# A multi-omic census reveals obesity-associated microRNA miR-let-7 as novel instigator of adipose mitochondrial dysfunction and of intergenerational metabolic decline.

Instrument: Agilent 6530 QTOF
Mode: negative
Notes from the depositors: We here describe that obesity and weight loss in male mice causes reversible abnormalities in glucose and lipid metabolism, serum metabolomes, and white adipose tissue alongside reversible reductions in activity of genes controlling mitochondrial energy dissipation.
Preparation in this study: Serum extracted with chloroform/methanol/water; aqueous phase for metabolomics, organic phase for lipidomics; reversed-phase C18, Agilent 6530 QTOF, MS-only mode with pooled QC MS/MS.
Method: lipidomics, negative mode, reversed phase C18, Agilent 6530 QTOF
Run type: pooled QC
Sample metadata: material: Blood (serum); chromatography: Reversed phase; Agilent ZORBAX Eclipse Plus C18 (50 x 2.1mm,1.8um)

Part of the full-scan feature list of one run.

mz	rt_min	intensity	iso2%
529.015	11.22	1.6e3	-
403.119	11.22	1.4e3	-
827.002	11.22	1.3e3	-
297.241	11.22	1.3e3	-
383.012	11.22	1.1e3	-
297.083	11.23	1.6e3	-
352.213	11.23	1.6e3	-
212.098	11.23	1.4e3	-
220.999	11.23	1.4e3	-
422.995	11.23	1.4e3	-
793.007	11.23	1.1e3	-
192.960	11.23	1.1e3	-
100.998	11.24	2.3e3	-
101.018	11.24	1.9e3	-
339.200	11.24	1.6e3	-
446.203	11.25	2.7e3	-
282.251	11.25	2.5e3	-
238.999	11.25	1.7e3	-
745.008	11.25	1.4e3	-
489.285	11.25	1.3e3	-
401.137	11.25	1.2e3	-
138.021	11.25	1.2e3	-
182.989	11.25	1.1e3	-
157.083	11.25	1.1e3	-
441.255	11.25	1.7e3	-
581.032	11.25	1.5e3	-
776.615	11.25	1.5e3	-
155.002	11.26	2.8e3	-
356.966	11.26	1.7e3	-
142.114	11.26	1.2e3	-
367.358	11.27	1.5e3	-
202.032	11.27	1.1e3	-
419.237	11.27	1.1e3	-
363.249	11.28	1.7e3	-
581.393	11.28	1.3e3	-
447.030	11.29	2.6e3	-
365.029	11.29	2.5e3	-
284.268	11.29	1.6e3	-
221.003	11.29	1.4e3	-
948.992	11.29	1.3e3	-
128.034	11.29	1.1e3	-
704.007	11.29	1.1e3	-
288.014	11.30	2.5e3	-
353.205	11.30	2.5e3	-
531.008	11.30	1.6e3	-
629.017	11.30	1.1e3	-
482.148	11.30	1.4e3	-
396.988	11.30	1.2e3	-
622.004	11.30	1.2e3	-
233.028	11.30	1.1e3	-
325.184	11.31	2.4e3	-
269.243	11.31	1.7e3	-
724.997	11.31	1.6e3	-
474.401	11.31	1.4e3	-
240.097	11.32	2.0e3	-
241.216	11.32	1.7e3	-
179.058	11.32	1.6e3	-
307.998	11.32	1.3e3	-
171.135	11.32	1.1e3	-
171.098	11.33	1.2e3	-
113.072	11.34	2.3e3	-
469.201	11.34	1.6e3	-
663.031	11.34	1.3e3	-
203.030	11.35	1.9e3	-
471.035	11.35	1.7e3	-
297.082	11.35	1.6e3	-
581.393	11.35	1.2e3	-
359.186	11.35	1.2e3	-
271.085	11.35	1.1e3	-
253.032	11.36	2.2e3	-
441.255	11.36	1.5e3	-
373.202	11.36	1.2e3	-
976.961	11.36	1.2e3	-
150.999	11.37	1.2e3	-
381.225	11.38	1.2e3	-
447.030	11.39	2.2e3	-
553.023	11.39	1.3e3	-
160.061	11.39	1.2e3	-
529.012	11.39	1.5e3	-
635.031	11.39	1.3e3	-
161.046	11.39	1.2e3	-
469.280	11.39	1.2e3	-
859.018	11.39	1.1e3	-
308.001	11.40	1.5e3	-
219.005	11.40	1.4e3	-
717.024	11.40	1.1e3	-
529.021	11.41	1.6e3	-
711.012	11.41	1.3e3	-
157.122	11.41	1.1e3	-
447.022	11.42	2.4e3	-
101.017	11.42	2.0e3	-
560.992	11.42	1.6e3	-
487.304	11.42	1.5e3	-
239.000	11.42	1.3e3	-
101.000	11.43	2.4e3	-
155.028	11.43	1.8e3	-
212.099	11.43	1.2e3	-
146.969	11.43	1.2e3	-
663.020	11.43	1.2e3	-
288.016	11.44	2.8e3	-
757.024	11.44	1.7e3	-
367.011	11.44	1.1e3	-
379.089	11.44	1.1e3	-
159.076	11.44	2.6e3	-
520.959	11.44	1.8e3	-
635.026	11.44	1.2e3	-
1043.029	11.44	1.1e3	-
440.996	11.45	1.7e3	-
299.148	11.45	1.5e3	-
611.008	11.45	1.3e3	-
553.032	11.45	1.3e3	-
379.097	11.45	1.1e3	-
745.012	11.46	1.2e3	-
294.179	11.46	1.1e3	-
155.001	11.47	3.1e3	-
469.207	11.47	1.8e3	-
581.030	11.47	1.4e3	-
990.977	11.48	1.1e3	-
302.998	11.48	1.1e3	-
493.022	11.48	1.1e3	-
285.024	11.48	1.1e3	-
219.006	11.49	1.4e3	-
171.099	11.49	1.4e3	-
156.027	11.49	1.1e3	-
915.013	11.49	1.3e3	-
732.985	11.49	1.2e3	-
930.987	11.49	1.1e3	-
340.124	11.50	1.4e3	-
220.998	11.51	1.7e3	-
423.134	11.51	1.5e3	-
301.009	11.51	1.4e3	-
339.198	11.51	1.3e3	-
489.287	11.51	1.3e3	-
449.004	11.52	2.1e3	-
297.084	11.52	1.5e3	-
465.016	11.52	1.5e3	-
271.086	11.52	1.2e3	-
948.996	11.52	1.2e3	-
472.010	11.52	1.2e3	-
611.016	11.52	1.2e3	-
233.032	11.52	1.2e3	-
282.252	11.53	1.9e3	-
642.995	11.53	1.8e3	-
859.004	11.53	1.3e3	-
138.023	11.53	1.1e3	-
98.941	11.54	2.0e3	-
337.231	11.54	1.6e3	-
227.200	11.54	1.4e3	-
102.933	11.54	1.2e3	-
241.217	11.54	1.1e3	-
374.024	11.54	1.1e3	-
146.973	11.54	1.1e3	-
174.003	11.55	1.4e3	-
101.018	11.56	1.7e3	-
179.062	11.56	1.3e3	-
401.133	11.56	1.2e3	-
100.999	11.57	2.2e3	-
553.028	11.57	1.5e3	-
202.031	11.57	1.4e3	-
195.083	11.57	1.3e3	-
367.357	11.57	1.2e3	-
341.110	11.58	2.2e3	-
777.009	11.58	1.6e3	-
629.018	11.58	1.2e3	-
447.022	11.59	2.5e3	-
554.011	11.59	1.3e3	-
827.012	11.59	1.2e3	-
381.230	11.59	1.3e3	-
155.028	11.60	1.8e3	-
529.018	11.60	1.6e3	-
383.016	11.60	1.2e3	-
303.001	11.60	1.1e3	-
387.192	11.61	2.6e3	-
212.099	11.61	1.2e3	-
181.070	11.62	1.2e3	-
990.985	11.62	1.2e3	-
242.065	11.62	1.1e3	-
102.933	11.62	1.1e3	-
146.970	11.63	1.1e3	-
997.002	11.63	1.1e3	-
421.156	11.63	1.8e3	-
198.976	11.63	1.7e3	-
337.225	11.63	1.3e3	-
423.126	11.63	1.3e3	-
793.009	11.63	1.1e3	-
155.001	11.64	2.9e3	-
225.997	11.64	1.7e3	-
551.222	11.64	1.4e3	-
341.112	11.65	1.6e3	-
367.017	11.65	1.1e3	-
221.003	11.66	1.4e3	-
219.006	11.66	1.4e3	-
379.089	11.66	1.3e3	-
381.165	11.66	1.2e3	-
382.131	11.66	1.1e3	-
270.090	11.67	1.1e3	-
581.037	11.68	1.7e3	-
337.231	11.68	1.2e3	-
547.016	11.68	1.1e3	-
469.202	11.68	1.8e3	-
238.998	11.68	1.5e3	-
456.025	11.68	1.2e3	-
896.993	11.68	1.2e3	-
171.098	11.68	1.2e3	-
529.011	11.69	1.4e3	-
464.135	11.69	1.3e3	-
441.257	11.69	1.1e3	-
203.102	11.69	1.1e3	-
234.975	11.69	1.1e3	-
827.000	11.70	1.2e3	-
538.024	11.70	1.2e3	-
447.028	11.71	2.5e3	-
146.975	11.71	1.3e3	-
636.017	11.71	1.2e3	-
656.885	11.71	1.1e3	-
438.969	11.72	2.2e3	-
605.004	11.72	1.7e3	-
375.183	11.72	1.4e3	-
390.003	11.73	2.0e3	-
813.013	11.73	1.7e3	-
101.019	11.73	1.7e3	-
403.114	11.73	1.2e3	-
182.989	11.73	1.1e3	-
396.986	11.73	1.1e3	-
271.083	11.73	1.1e3	-
389.030	11.73	2.2e3	-
401.138	11.73	1.2e3	-
341.108	11.74	1.9e3	-
663.032	11.74	1.5e3	-
702.025	11.74	1.1e3	-
449.009	11.76	1.6e3	-
949.008	11.76	1.3e3	-
142.118	11.76	1.3e3	-
423.126	11.77	1.5e3	-
489.284	11.77	1.2e3	-
983.006	11.78	1.7e3	-
233.030	11.78	1.3e3	-
212.099	11.78	1.2e3	-
792.862	11.78	1.2e3	-
611.013	11.78	1.4e3	-
297.087	11.78	1.4e3	-
219.010	11.78	1.1e3	-
217.122	11.79	2.3e3	-
553.029	11.79	1.5e3	-
285.028	11.80	1.1e3	-
303.003	11.81	1.3e3	-
271.084	11.81	1.2e3	-
367.012	11.81	1.1e3	-
101.017	11.82	1.7e3	-
693.012	11.82	1.3e3	-
171.096	11.82	1.3e3	-
381.222	11.82	1.2e3	-
182.991	11.82	1.2e3	-
1018.995	11.82	1.1e3	-
531.005	11.83	2.0e3	-
581.039	11.83	1.6e3	-
352.211	11.83	1.3e3	-
827.013	11.83	1.1e3	-
253.034	11.83	2.1e3	-
415.306	11.83	1.2e3	-
170.007	11.83	1.1e3	-
238.998	11.84	1.4e3	-
483.138	11.84	1.2e3	-
793.005	11.84	1.2e3	-
489.293	11.84	1.1e3	-
622.005	11.84	1.1e3	-
240.979	11.85	2.2e3	-
155.028	11.85	1.8e3	-
383.014	11.85	1.2e3	-
382.131	11.85	1.2e3	-
146.973	11.85	1.1e3	-
1037.015	11.86	1.7e3	-
777.013	11.86	1.5e3	-
202.033	11.86	1.3e3	-
997.012	11.86	1.2e3	-
113.072	11.87	2.8e3	-
859.013	11.87	1.2e3	-
159.075	11.88	2.6e3	-
195.083	11.88	1.3e3	-
644.977	11.88	1.1e3	-
376.099	11.89	1.7e3	-
827.001	11.89	1.3e3	-
401.131	11.89	1.2e3	-
240.981	11.90	1.8e3	-
179.059	11.90	1.6e3	-
814.991	11.90	1.2e3	-
469.205	11.91	1.9e3	-
553.032	11.91	1.7e3	-
212.097	11.91	1.3e3	-
718.017	11.91	1.1e3	-
489.285	11.91	1.1e3	-
301.008	11.92	1.5e3	-
499.036	11.92	2.2e3	-
732.994	11.93	1.2e3	-
102.934	11.93	1.2e3	-
101.000	11.94	2.4e3	-
949.007	11.94	1.3e3	-
478.996	11.94	1.2e3	-
271.091	11.94	1.2e3	-
365.030	11.97	2.5e3	-
253.034	11.97	1.8e3	-
711.019	11.97	1.2e3	-
274.962	11.97	1.1e3	-
551.213	11.97	1.5e3	-
169.062	11.97	1.1e3	-
203.031	11.98	1.7e3	-
693.021	11.98	1.5e3	-
449.007	11.99	1.8e3	-
529.015	12.00	1.7e3	-
469.275	12.00	1.3e3	-
202.032	12.00	1.2e3	-
159.077	12.01	2.5e3	-
465.016	12.01	1.4e3	-
269.240	12.01	1.1e3	-
745.018	12.02	1.4e3	-
401.131	12.02	1.1e3	-
221.000	12.04	1.6e3	-
403.121	12.05	1.3e3	-
307.028	12.06	2.2e3	-
997.010	12.06	1.2e3	-
171.098	12.06	1.2e3	-
447.020	12.07	2.7e3	-
341.110	12.07	1.9e3	-
376.101	12.07	1.6e3	-
299.147	12.07	1.2e3	-
1032.985	12.07	1.1e3	-
949.005	12.07	1.1e3	-
356.966	12.09	1.6e3	-
146.969	12.09	1.4e3	-
383.012	12.09	1.1e3	-
203.102	12.09	1.1e3	-
449.011	12.10	1.9e3	-
253.038	12.10	1.8e3	-
769.004	12.10	1.2e3	-
947.019	12.10	1.2e3	-
551.213	12.12	1.7e3	-
663.029	12.12	1.6e3	-
554.010	12.12	1.5e3	-
319.230	12.12	1.5e3	-
239.001	12.12	1.4e3	-
529.018	12.12	1.5e3	-
487.305	12.12	1.5e3	-
353.205	12.12	1.2e3	-
489.286	12.12	1.1e3	-
219.005	12.13	1.4e3	-
423.127	12.13	1.3e3	-
274.963	12.13	1.1e3	-
159.076	12.14	2.3e3	-
792.995	12.14	1.3e3	-
827.009	12.14	1.2e3	-
1012.984	12.15	1.1e3	-
389.033	12.16	1.9e3	-
693.006	12.16	1.4e3	-
769.000	12.16	1.3e3	-
195.085	12.16	1.2e3	-
302.999	12.16	1.2e3	-
445.987	12.16	1.1e3	-
253.032	12.17	2.3e3	-
663.036	12.17	1.5e3	-
486.989	12.17	1.2e3	-
808.978	12.17	1.1e3	-
463.187	12.17	1.1e3	-
113.072	12.17	2.8e3	-
1037.016	12.17	1.9e3	-
724.999	12.17	1.6e3	-
307.999	12.17	1.6e3	-
814.984	12.17	1.2e3	-
226.000	12.17	1.2e3	-
456.023	12.18	1.1e3	-
447.025	12.19	2.8e3	-
225.024	12.19	2.2e3	-
130.946	12.19	1.2e3	-
240.979	12.20	2.0e3	-
174.003	12.20	1.4e3	-
102.934	12.20	1.2e3	-
358.996	12.21	2.4e3	-
520.969	12.21	2.2e3	-
469.204	12.21	2.2e3	-
745.019	12.21	1.4e3	-
299.147	12.21	1.3e3	-
301.008	12.21	1.6e3	-
270.090	12.21	1.1e3	-
627.219	12.21	1.1e3	-
635.035	12.22	1.6e3	-
777.012	12.22	1.5e3	-
991.002	12.22	1.2e3	-
895.005	12.22	1.1e3	-
203.030	12.23	1.8e3	-
423.125	12.23	1.4e3	-
325.183	12.23	1.3e3	-
182.988	12.23	1.2e3	-
449.002	12.24	1.7e3	-
611.015	12.24	1.5e3	-
212.100	12.24	1.1e3	-
139.006	12.25	1.3e3	-
397.225	12.25	1.2e3	-
155.006	12.26	3.2e3	-
605.002	12.26	2.0e3	-
309.174	12.26	1.7e3	-
465.014	12.26	1.3e3	-
